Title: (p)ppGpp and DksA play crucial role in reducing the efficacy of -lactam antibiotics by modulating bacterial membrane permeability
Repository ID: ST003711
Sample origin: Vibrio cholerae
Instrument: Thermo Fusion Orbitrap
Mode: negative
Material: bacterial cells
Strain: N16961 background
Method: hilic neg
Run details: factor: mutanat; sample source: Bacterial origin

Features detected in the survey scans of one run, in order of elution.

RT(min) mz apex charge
6.23 306.0499 1.1e4 -
6.23 306.9393 9.2e3 -
6.23 347.0022 8.4e3 -
6.23 273.1206 8.4e3 -
6.26 560.0789 4.9e4 -
6.26 164.0386 4.8e4 -
6.26 332.9552 4.8e4 -
6.26 294.9628 3.7e4 -
6.26 341.0256 2.4e4 -
6.26 342.9840 2.2e4 -
6.26 334.9524 2.2e4 -
6.26 817.0386 2.0e4 -
6.26 692.9414 1.9e4 -
6.26 456.0315 1.7e4 -
6.26 541.0345 1.7e4 -
6.26 445.0156 1.6e4 -
6.26 283.0703 1.5e4 -
6.26 505.1442 1.5e4 -
6.26 779.0826 1.5e4 -
6.26 417.0206 1.3e4 -
6.26 624.9746 1.3e4 -
6.26 447.0311 1.1e4 -
6.26 169.8770 1.1e4 -
6.26 348.5224 1.1e4 -
6.26 587.0193 9.9e3 -
6.26 517.0369 9.8e3 -
6.26 274.0337 9.7e3 -
6.26 213.0881 9.5e3 -
6.26 259.0753 9.4e3 -
6.29 127.0512 5.1e4 -
6.29 497.0916 3.7e4 -
6.29 654.9854 3.6e4 -
6.29 243.0390 3.1e4 -
6.29 201.0881 2.9e4 -
6.29 571.1283 2.9e4 -
6.29 354.9839 2.7e4 -
6.29 358.9479 2.6e4 -
6.29 393.0441 2.4e4 -
6.29 241.0121 2.2e4 -
6.29 116.9828 1.7e4 -
